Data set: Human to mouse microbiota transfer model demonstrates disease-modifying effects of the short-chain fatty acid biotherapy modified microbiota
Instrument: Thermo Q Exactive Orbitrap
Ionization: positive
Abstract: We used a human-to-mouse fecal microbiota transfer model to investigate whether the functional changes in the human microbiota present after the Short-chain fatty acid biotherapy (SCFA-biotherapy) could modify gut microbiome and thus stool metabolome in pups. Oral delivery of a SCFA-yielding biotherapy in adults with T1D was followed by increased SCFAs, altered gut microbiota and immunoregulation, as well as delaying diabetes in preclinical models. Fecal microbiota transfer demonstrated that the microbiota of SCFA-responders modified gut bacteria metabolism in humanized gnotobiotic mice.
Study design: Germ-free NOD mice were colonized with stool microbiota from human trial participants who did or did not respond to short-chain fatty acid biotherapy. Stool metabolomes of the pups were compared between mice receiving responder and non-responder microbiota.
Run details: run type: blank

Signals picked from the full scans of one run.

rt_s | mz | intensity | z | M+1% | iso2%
612 | 685.830 | 1.3e5 | - | - | -
612 | 137.046 | 1.2e5 | - | - | -
612 | 546.796 | 1.1e5 | - | - | -
612 | 116.107 | 9.1e4 | - | - | -
612 | 228.161 | 8.8e4 | - | - | -
612 | 357.283 | 8.7e4 | - | - | -
613 | 212.176 | 1.5e5 | - | - | -
613 | 842.803 | 1.4e5 | - | - | -
613 | 278.124 | 1.2e5 | - | - | -
613 | 486.836 | 1.2e5 | - | - | -
613 | 182.154 | 9.8e4 | - | - | -
613 | 290.885 | 8.9e4 | - | - | -
614 | 212.135 | 2.1e5 | - | - | -
614 | 592.830 | 1.8e5 | - | - | -
614 | 227.199 | 1.4e5 | - | - | -
614 | 453.410 | 1.4e5 | - | - | -
614 | 906.776 | 1.3e5 | - | - | -
614 | 990.759 | 9.1e4 | - | - | -
614 | 200.093 | 8.7e4 | - | - | -
614 | 120.066 | 8.5e4 | - | - | -
615 | 213.179 | 1.1e5 | - | - | -
616 | 248.114 | 1.0e5 | - | - | -
616 | 173.081 | 1.0e5 | - | - | -
617 | 227.140 | 1.3e5 | - | - | -
617 | 142.123 | 1.1e5 | - | - | -
617 | 212.016 | 8.7e4 | - | - | -
618 | 183.066 | 1.0e5 | - | - | -
618 | 189.172 | 1.0e5 | - | - | -
619 | 216.135 | 8.9e4 | - | - | -
620 | 165.055 | 1.5e5 | - | - | -
620 | 277.732 | 1.3e5 | - | - | -
620 | 170.129 | 1.3e5 | - | - | -
620 | 127.087 | 8.5e4 | - | - | -
620 | 105.074 | 1.1e5 | - | - | -
620 | 228.087 | 1.0e5 | - | - | -
620 | 235.118 | 9.5e4 | - | - | -
620 | 203.107 | 8.7e4 | - | - | -
620 | 198.124 | 8.6e4 | - | - | -
621 | 297.145 | 1.4e5 | - | - | -
621 | 144.080 | 1.4e5 | - | - | -
621 | 682.521 | 1.3e5 | - | - | -
621 | 698.794 | 1.0e5 | - | - | -
621 | 115.087 | 9.8e4 | - | - | -
621 | 105.954 | 8.9e4 | - | - | -
622 | 343.307 | 2.0e5 | - | - | -
623 | 1052.760 | 1.4e5 | - | - | -
623 | 224.186 | 9.2e4 | - | - | -
623 | 155.107 | 9.1e4 | - | - | -
624 | 122.098 | 1.7e5 | - | - | -
624 | 348.774 | 1.3e5 | - | - | -
624 | 251.162 | 1.2e5 | - | - | -
624 | 360.183 | 1.0e5 | - | - | -
624 | 304.248 | 9.1e4 | - | - | -
624 | 1220.730 | 8.5e4 | - | - | -
625 | 222.065 | 2.0e5 | - | - | -
625 | 178.101 | 1.3e5 | - | - | -
625 | 179.098 | 1.2e5 | - | - | -
625 | 129.066 | 1.1e5 | - | - | -
625 | 172.170 | 1.1e5 | - | - | -
625 | 110.060 | 1.1e5 | - | - | -
625 | 256.166 | 1.0e5 | - | - | -
625 | 183.102 | 9.7e4 | - | - | -
626 | 212.062 | 2.1e5 | - | - | -
626 | 144.102 | 1.6e5 | - | - | -
626 | 135.061 | 1.3e5 | - | - | -
626 | 118.066 | 1.2e5 | - | - | -
626 | 401.249 | 9.6e4 | - | - | -
626 | 158.046 | 9.1e4 | - | - | -
626 | 357.283 | 8.9e4 | - | - | -
627 | 139.130 | 2.6e5 | - | - | -
627 | 212.138 | 1.7e5 | - | - | -
627 | 158.118 | 9.9e4 | - | - | -
627 | 210.088 | 9.9e4 | - | - | -
627 | 636.791 | 9.0e4 | - | - | -
628 | 213.179 | 1.6e5 | - | - | -
628 | 105.070 | 1.4e5 | - | - | -
628 | 307.213 | 1.2e5 | - | - | -
628 | 211.145 | 1.1e5 | - | - | -
628 | 862.813 | 1.1e5 | - | - | -
628 | 113.091 | 8.8e4 | - | - | -
629 | 139.138 | 2.8e5 | - | - | -
629 | 289.048 | 1.6e5 | - | - | -
629 | 643.839 | 1.4e5 | - | - | -
629 | 1114.759 | 1.3e5 | - | - | -
629 | 157.170 | 1.3e5 | - | - | -
629 | 283.108 | 1.2e5 | - | - | -
629 | 329.041 | 1.2e5 | - | - | -
629 | 602.995 | 1.1e5 | - | - | -
629 | 226.108 | 1.1e5 | - | - | -
629 | 232.130 | 9.1e4 | - | - | -
630 | 116.144 | 2.2e5 | - | - | -
630 | 411.156 | 1.6e5 | - | - | -
630 | 396.219 | 1.3e5 | - | - | -
630 | 155.118 | 1.2e5 | - | - | -
630 | 334.866 | 1.1e5 | - | - | -
630 | 150.055 | 1.1e5 | - | - | -
630 | 188.092 | 1.1e5 | - | - | -
630 | 679.572 | 1.1e5 | - | - | -
630 | 679.452 | 1.1e5 | - | - | -
630 | 258.109 | 1.1e5 | - | - | -
630 | 159.113 | 9.2e4 | - | - | -
631 | 212.123 | 3.0e5 | - | - | -
631 | 183.084 | 1.7e5 | - | - | -
631 | 457.012 | 1.4e5 | - | - | -
631 | 340.192 | 1.3e5 | - | - | -
631 | 255.146 | 1.3e5 | - | - | -
631 | 120.066 | 1.1e5 | - | - | -
631 | 141.108 | 1.1e5 | - | - | -
631 | 413.792 | 9.4e4 | - | - | -
631 | 210.124 | 8.7e4 | - | - | -
632 | 395.012 | 1.6e5 | - | - | -
632 | 197.129 | 1.1e5 | - | - | -
632 | 171.102 | 9.5e4 | - | - | -
633 | 138.122 | 3.9e5 | - | - | -
633 | 210.150 | 1.1e5 | - | - | -
633 | 500.977 | 9.5e4 | - | - | -
633 | 187.145 | 9.5e4 | - | - | -
634 | 231.134 | 1.5e5 | - | - | -
634 | 131.163 | 1.4e5 | - | - | -
634 | 224.092 | 1.0e5 | - | - | -
635 | 237.197 | 2.7e5 | - | - | -
635 | 212.068 | 2.7e5 | - | - | -
635 | 139.105 | 2.3e5 | - | - | -
635 | 234.134 | 2.2e5 | - | - | -
635 | 141.123 | 2.1e5 | - | - | -
635 | 192.115 | 1.7e5 | - | - | -
635 | 306.168 | 1.3e5 | - | - | -
635 | 278.124 | 1.3e5 | - | - | -
635 | 139.076 | 1.2e5 | - | - | -
635 | 261.088 | 1.2e5 | - | - | -
635 | 106.086 | 1.0e5 | - | - | -
635 | 138.055 | 1.0e5 | - | - | -
635 | 186.114 | 8.6e4 | - | - | -
636 | 239.107 | 4.4e5 | - | - | -
636 | 180.146 | 1.4e5 | - | - | -
636 | 212.079 | 4.4e5 | - | - | -
636 | 221.120 | 3.8e5 | - | - | -
636 | 133.065 | 3.4e5 | - | - | -
636 | 180.045 | 1.0e5 | - | - | -
636 | 143.082 | 8.7e4 | - | - | -
636 | 194.128 | 8.6e4 | - | - | -
637 | 471.350 | 1.8e5 | - | - | -
637 | 146.129 | 1.4e5 | - | - | -
637 | 235.118 | 1.0e5 | - | - | -
637 | 352.756 | 9.7e4 | - | - | -
637 | 238.144 | 9.1e4 | - | - | -
637 | 272.112 | 9.0e4 | - | - | -
638 | 340.217 | 3.0e5 | 2 | 48 | -
638 | 365.207 | 1.4e5 | - | - | -
638 | 261.122 | 1.2e5 | - | - | -
638 | 129.114 | 8.9e4 | - | - | -
638 | 527.885 | 8.6e4 | - | - | -
639 | 212.139 | 1.2e5 | - | - | -
639 | 336.142 | 1.2e5 | - | - | -
639 | 115.087 | 1.2e5 | - | - | -
639 | 242.187 | 1.1e5 | - | - | -
639 | 157.098 | 1.1e5 | - | - | -
639 | 182.082 | 1.1e5 | - | - | -
639 | 317.173 | 1.0e5 | - | - | -
640 | 277.180 | 2.3e5 | - | - | -
640 | 103.123 | 1.2e5 | - | - | -
640 | 297.145 | 1.2e5 | - | - | -
640 | 113.071 | 1.0e5 | - | - | -
640 | 176.092 | 9.8e4 | - | - | -
641 | 252.108 | 1.4e5 | - | - | -
641 | 284.167 | 1.1e5 | - | - | -
641 | 185.129 | 1.1e5 | - | - | -
641 | 215.176 | 1.1e5 | - | - | -
641 | 116.107 | 1.0e5 | - | - | -
642 | 236.113 | 1.0e5 | - | - | -
642 | 698.791 | 1.0e5 | - | - | -
642 | 215.114 | 9.8e4 | - | - | -
642 | 208.061 | 9.2e4 | - | - | -
642 | 309.166 | 8.8e4 | - | - | -
642 | 275.175 | 8.5e4 | - | - | -
643 | 447.178 | 1.8e5 | - | - | -
643 | 440.830 | 9.7e4 | - | - | -
643 | 246.098 | 9.6e4 | - | - | -
644 | 559.858 | 1.7e5 | - | - | -
644 | 350.268 | 1.0e5 | - | - | -
644 | 168.077 | 9.8e4 | - | - | -
644 | 465.187 | 9.6e4 | - | - | -
644 | 324.229 | 9.3e4 | - | - | -
644 | 546.797 | 8.8e4 | - | - | -
645 | 198.077 | 1.5e5 | - | - | -
645 | 464.336 | 1.3e5 | - | - | -
645 | 495.296 | 1.2e5 | - | - | -
645 | 244.130 | 1.1e5 | - | - | -
645 | 128.107 | 9.8e4 | - | - | -
645 | 248.114 | 8.5e4 | - | - | -
646 | 132.066 | 1.6e5 | - | - | -
646 | 926.788 | 1.1e5 | - | - | -
647 | 340.315 | 1.5e5 | - | - | -
647 | 127.087 | 9.7e4 | - | - | -
647 | 304.248 | 9.7e4 | - | - | -
648 | 192.125 | 1.7e5 | - | - | -
648 | 128.963 | 1.6e5 | - | - | -
648 | 636.793 | 1.2e5 | - | - | -
648 | 193.135 | 1.0e5 | - | - | -
648 | 142.123 | 8.9e4 | - | - | -
